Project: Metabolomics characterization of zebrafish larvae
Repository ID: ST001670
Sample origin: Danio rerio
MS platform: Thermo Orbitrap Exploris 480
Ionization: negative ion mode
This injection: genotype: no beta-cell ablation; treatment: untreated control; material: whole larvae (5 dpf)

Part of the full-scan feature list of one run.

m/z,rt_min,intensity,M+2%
345.155,2.71,5.3e4,-
157.087,2.72,3.5e5,-
402.628,2.72,2.8e5,-
246.992,2.72,2.5e5,-
336.149,2.72,2.3e5,-
216.981,2.72,2.1e5,-
266.933,2.72,2.0e5,-
226.021,2.72,1.5e5,-
334.133,2.72,1.4e5,-
309.101,2.72,1.0e5,-
322.133,2.72,8.9e4,-
411.114,2.72,8.4e4,-
161.894,2.72,6.5e4,-
185.844,2.72,6.2e4,-
822.525,2.72,6.0e4,-
872.536,2.72,5.9e4,-
295.155,2.72,5.2e4,-
173.118,2.73,3.3e5,-
301.166,2.73,2.2e5,-
187.134,2.73,2.1e5,-
400.630,2.73,2.1e5,-
264.935,2.73,2.1e5,-
519.202,2.73,2.0e5,-
328.213,2.73,1.8e5,-
507.202,2.73,1.7e5,-
404.626,2.73,1.6e5,-
292.094,2.73,1.4e5,-
519.259,2.73,1.2e5,-
299.187,2.73,1.2e5,-
417.212,2.73,9.4e4,-
196.536,2.73,8.9e4,-
225.113,2.73,8.0e4,-
92.838,2.73,7.7e4,-
398.632,2.73,6.6e4,-
345.717,2.73,6.4e4,-
167.035,2.73,6.0e4,-
183.502,2.74,2.7e5,-
184.001,2.74,2.3e5,-
392.084,2.74,2.0e5,-
262.779,2.74,1.6e5,-
387.145,2.74,1.6e5,-
397.114,2.74,1.6e5,-
310.097,2.74,1.6e5,-
347.715,2.74,1.5e5,-
165.056,2.74,1.3e5,-
201.041,2.74,1.1e5,-
167.020,2.74,9.8e4,-
149.945,2.74,8.4e4,-
379.252,2.74,8.1e4,-
368.011,2.74,7.4e4,-
213.026,2.74,7.2e4,-
294.880,2.74,6.9e4,-
300.939,2.74,6.5e4,-
91.939,2.74,5.3e4,-
200.031,2.74,5.2e4,-
174.086,2.74,5.1e4,-
140.986,2.75,4.8e5,-
79.030,2.75,4.7e5,-
117.092,2.75,1.8e5,-
189.077,2.75,1.6e5,-
247.003,2.75,1.4e5,-
313.050,2.75,1.2e5,-
285.171,2.75,7.5e4,-
270.117,2.75,7.2e4,-
173.045,2.75,6.1e4,-
214.029,2.75,5.8e4,-
382.169,2.75,5.1e4,-
229.145,2.77,5.5e5,-
199.098,2.77,5.5e5,-
261.007,2.77,5.4e5,-
265.110,2.77,2.2e5,-
186.067,2.77,2.2e5,-
286.969,2.77,1.6e5,-
143.483,2.77,1.0e5,-
211.134,2.77,1.0e5,-
288.128,2.77,9.9e4,-
316.991,2.77,9.7e4,-
243.124,2.77,9.6e4,-
143.979,2.77,9.5e4,-
188.002,2.77,9.4e4,-
215.093,2.77,8.8e4,-
127.004,2.77,8.5e4,-
347.208,2.77,7.1e4,-
774.536,2.77,6.5e4,-
289.058,2.77,6.3e4,-
216.263,2.77,5.8e4,-
155.108,2.77,5.5e4,-
784.641,2.77,5.5e4,-
340.143,2.77,5.4e4,-
183.103,2.78,3.5e5,-
275.150,2.78,3.0e5,-
311.071,2.78,2.3e5,-
216.012,2.78,1.9e5,-
255.124,2.78,1.3e5,-
537.213,2.78,1.2e5,-
273.053,2.78,1.1e5,-
197.082,2.78,7.5e4,-
283.155,2.78,7.2e4,-
520.206,2.78,6.2e4,-
331.140,2.78,5.4e4,-
130.931,2.79,4.8e5,-
88.004,2.79,4.4e5,-
101.024,2.79,4.3e5,-
265.750,2.79,3.9e5,-
309.280,2.79,3.4e5,-
204.067,2.79,2.3e5,-
221.862,2.79,2.3e5,-
212.024,2.79,2.0e5,-
356.681,2.79,1.9e5,-
165.019,2.79,1.9e5,-
241.108,2.79,1.8e5,-
192.034,2.79,1.4e5,-
349.713,2.79,1.3e5,-
148.907,2.79,1.3e5,-
287.150,2.79,1.3e5,-
329.270,2.79,1.1e5,-
224.060,2.79,1.0e5,-
360.676,2.79,9.6e4,-
310.133,2.79,9.6e4,-
301.768,2.79,9.5e4,-
235.841,2.79,8.7e4,-
897.547,2.79,8.5e4,-
153.086,2.79,8.4e4,-
305.764,2.79,7.7e4,-
207.865,2.79,7.3e4,-
354.683,2.79,6.6e4,-
375.202,2.79,6.3e4,-
274.777,2.79,6.2e4,-
182.810,2.79,6.0e4,-
236.879,2.79,5.8e4,-
301.202,2.79,5.4e4,-
193.051,2.80,3.0e5,-
132.929,2.80,2.0e5,-
271.744,2.80,1.8e5,-
294.062,2.80,1.8e5,-
250.075,2.80,1.6e5,-
147.947,2.80,1.5e5,-
170.082,2.80,1.2e5,-
364.122,2.80,1.2e5,-
112.015,2.80,8.4e4,-
273.134,2.80,8.2e4,-
227.073,2.80,6.7e4,-
391.197,2.80,5.9e4,-
163.941,2.80,5.3e4,-
103.957,2.80,5.1e4,-
475.066,2.81,2.9e5,-
300.156,2.81,2.4e5,-
265.978,2.81,2.4e5,-
267.976,2.81,1.9e5,-
106.041,2.81,1.9e5,-
257.139,2.81,1.3e5,-
312.731,2.81,1.2e5,-
303.766,2.81,1.1e5,-
168.042,2.81,1.1e5,-
550.278,2.81,1.0e5,-
472.114,2.81,1.0e5,-
773.534,2.81,9.9e4,-
220.055,2.81,9.9e4,-
143.071,2.81,9.5e4,-
314.729,2.81,7.9e4,-
215.129,2.81,7.8e4,-
253.075,2.81,6.2e4,-
237.839,2.81,5.3e4,-
251.059,2.82,4.9e5,-
238.076,2.82,4.6e5,-
265.075,2.82,4.4e5,-
264.091,2.82,4.2e5,-
399.145,2.82,4.1e5,-
215.020,2.82,3.7e5,-
216.830,2.82,3.3e5,-
205.867,2.82,3.1e5,-
378.168,2.82,2.8e5,-
146.908,2.82,2.7e5,-
343.149,2.82,2.6e5,-
222.029,2.82,2.1e5,-
246.073,2.82,2.0e5,-
378.069,2.82,1.9e5,-
233.030,2.82,1.8e5,-
280.119,2.82,1.6e5,-
266.107,2.82,1.5e5,-
241.073,2.82,1.5e5,-
297.057,2.82,1.5e5,-
204.104,2.82,1.5e5,-
236.093,2.82,1.4e5,-
248.060,2.82,1.3e5,-
169.087,2.82,1.3e5,-
257.102,2.82,1.3e5,-
547.294,2.82,1.2e5,-
200.056,2.82,1.1e5,-
413.181,2.82,9.3e4,-
237.088,2.82,8.9e4,-
224.026,2.82,8.2e4,-
304.660,2.82,8.0e4,-
221.073,2.82,8.0e4,-
207.103,2.82,7.8e4,-
313.636,2.82,7.0e4,-
593.369,2.82,6.7e4,-
155.071,2.82,6.2e4,-
201.077,2.82,6.1e4,-
171.030,2.82,5.9e4,-
405.213,2.82,5.9e4,-
139.004,2.82,5.8e4,-
127.040,2.82,5.1e4,-
231.160,2.82,5.1e4,-
214.145,2.83,5.4e5,-
255.078,2.83,4.4e5,-
203.869,2.83,3.4e5,-
116.934,2.83,3.0e5,-
217.108,2.83,2.6e5,-
219.864,2.83,2.3e5,-
286.003,2.83,1.5e5,-
286.204,2.83,1.2e5,-
89.941,2.83,1.1e5,-
200.104,2.83,1.0e5,-
201.113,2.83,8.6e4,-
310.283,2.83,8.0e4,-
291.145,2.83,7.0e4,-
218.828,2.83,5.5e4,-
301.130,2.83,5.3e4,-
288.055,2.84,4.2e5,-
193.035,2.84,3.3e5,-
228.084,2.84,2.1e5,-
319.140,2.84,2.0e5,-
271.039,2.84,2.0e5,-
322.123,2.84,1.7e5,-
297.088,2.84,1.5e5,-
444.123,2.84,1.4e5,-
296.096,2.84,1.1e5,-
342.141,2.84,9.7e4,-
191.020,2.84,8.9e4,-
225.077,2.84,7.2e4,-
97.030,2.86,4.6e5,-
359.092,2.86,4.2e5,-
223.798,2.86,4.2e5,-
529.786,2.86,3.8e5,-
221.800,2.86,3.0e5,-
157.051,2.86,2.7e5,-
225.796,2.86,2.4e5,-
282.081,2.86,2.3e5,-
192.067,2.86,2.3e5,-
529.285,2.86,1.4e5,-
358.669,2.86,1.3e5,-
245.103,2.86,1.1e5,-
761.516,2.86,1.1e5,-
267.056,2.86,1.1e5,-
252.091,2.86,1.0e5,-
578.135,2.86,1.0e5,-
187.098,2.86,9.1e4,-
528.783,2.86,8.7e4,-
230.828,2.86,6.5e4,-
535.198,2.86,5.9e4,-
259.119,2.86,5.8e4,-
187.061,2.86,5.2e4,-
284.944,2.87,4.2e5,-
282.946,2.87,4.0e5,-
206.082,2.87,3.4e5,-
125.900,2.87,3.4e5,-
113.024,2.87,2.9e5,-
202.108,2.87,1.4e5,-
301.636,2.87,1.4e5,-
75.009,2.87,1.4e5,-
230.013,2.87,1.2e5,-
319.176,2.87,1.2e5,-
127.897,2.87,1.1e5,-
220.065,2.87,1.1e5,-
290.644,2.87,9.8e4,-
85.030,2.88,4.2e5,-
308.117,2.88,3.2e5,-
211.098,2.88,2.7e5,-
163.025,2.88,1.6e5,-
276.074,2.88,1.5e5,-
103.004,2.88,1.2e5,-
344.156,2.88,1.1e5,-
375.142,2.88,9.1e4,-
307.031,2.88,8.4e4,-
403.140,2.88,6.8e4,-
310.133,2.88,5.6e4,-
266.104,2.89,4.9e5,-
586.314,2.89,4.5e5,-
568.268,2.89,4.3e5,18
514.284,2.89,3.8e5,-
599.320,2.89,3.6e5,-
489.180,2.89,3.1e5,-
595.289,2.89,2.9e5,-
571.289,2.89,2.6e5,-
563.346,2.89,2.6e5,-
597.304,2.89,2.4e5,-
171.066,2.89,2.2e5,-
632.347,2.89,2.2e5,-
266.016,2.89,2.0e5,-
261.134,2.89,2.0e5,-
535.316,2.89,1.8e5,-
160.025,2.89,1.7e5,-
283.636,2.89,1.3e5,-
452.278,2.89,1.2e5,-
276.628,2.89,1.1e5,-
487.082,2.89,1.1e5,-
177.040,2.89,1.1e5,-
306.055,2.89,9.9e4,-
602.301,2.89,9.8e4,-
403.197,2.89,8.6e4,-
299.621,2.89,8.2e4,-
595.385,2.89,8.1e4,-
215.050,2.89,7.8e4,-
212.039,2.89,6.1e4,-
441.213,2.89,6.1e4,-
313.120,2.89,5.8e4,-
605.333,2.89,5.6e4,-
537.331,2.90,5.4e5,-
461.114,2.90,4.7e5,-
600.329,2.90,4.1e5,-
493.245,2.90,3.6e5,-
356.098,2.90,3.1e5,-
564.329,2.90,3.0e5,-
540.331,2.90,2.6e5,-
446.139,2.90,2.2e5,-
611.379,2.90,2.1e5,-
578.346,2.90,2.1e5,-
459.098,2.90,2.1e5,-
459.141,2.90,2.1e5,-
206.046,2.90,2.1e5,-
607.350,2.90,2.0e5,-
352.155,2.90,2.0e5,-
554.346,2.90,1.8e5,-
475.164,2.90,1.8e5,-
522.284,2.90,1.4e5,-
566.347,2.90,1.3e5,-
745.384,2.90,1.2e5,-
432.677,2.90,1.1e5,-
467.733,2.90,1.1e5,-
509.300,2.90,1.1e5,-
407.218,2.90,1.0e5,-
158.082,2.90,1.0e5,-
327.233,2.90,9.4e4,-
180.034,2.90,9.0e4,-
741.902,2.90,8.0e4,-
476.278,2.90,8.0e4,-
162.023,2.90,7.8e4,-
375.130,2.90,7.7e4,-
348.156,2.90,7.3e4,-
279.233,2.90,7.1e4,-
538.314,2.90,6.8e4,-
351.147,2.90,5.3e4,-
606.335,2.90,5.2e4,-
307.618,2.90,5.1e4,-
146.926,2.91,1.7e5,-
148.924,2.91,9.6e4,-
881.518,2.91,7.8e4,-
721.399,2.91,6.9e4,-
591.317,2.91,6.1e4,-
806.498,2.91,5.3e4,-
481.246,2.92,3.0e5,-
386.146,2.92,2.6e5,-
117.046,2.93,2.3e5,-
480.239,2.93,1.9e5,-
467.231,2.93,1.3e5,-
178.060,2.93,1.0e5,-
468.238,2.93,9.1e4,-
96.970,2.93,7.5e4,-
224.057,2.93,6.5e4,-
179.048,2.93,6.1e4,-
362.101,2.95,3.3e5,28
95.025,2.95,3.1e5,-
720.898,2.95,6.7e4,-
119.017,2.95,6.2e4,-
230.071,2.96,6.3e4,-
87.045,2.97,2.3e5,-
119.035,2.97,1.4e5,-
343.206,2.97,1.2e5,-
214.028,2.97,9.4e4,-
200.129,2.97,8.2e4,-
277.976,2.97,6.2e4,-
170.021,2.98,3.8e5,-
744.519,2.98,3.0e5,-
887.558,2.98,3.0e5,-
134.061,2.98,2.9e5,-
837.544,2.98,2.7e5,-
87.009,2.98,2.6e5,-
760.513,2.98,2.3e5,-
278.090,2.98,2.1e5,-
257.049,2.98,1.4e5,-
246.038,2.98,1.3e5,-
786.529,2.98,1.1e5,-
127.001,2.98,1.1e5,-
848.544,2.98,1.1e5,-
357.110,2.98,1.0e5,-
280.086,2.98,9.0e4,-
400.307,2.98,6.0e4,-
237.871,2.98,5.8e4,-
184.036,2.98,5.6e4,-
332.045,2.99,4.8e5,-
88.004,2.99,4.0e5,-
389.054,2.99,2.1e5,-
172.098,2.99,1.2e5,-
181.122,2.99,1.1e5,-
302.034,2.99,6.0e4,-
117.929,3.00,1.3e5,-
288.929,3.00,1.2e5,-
216.024,3.00,6.1e4,-
421.081,3.02,6.5e4,-
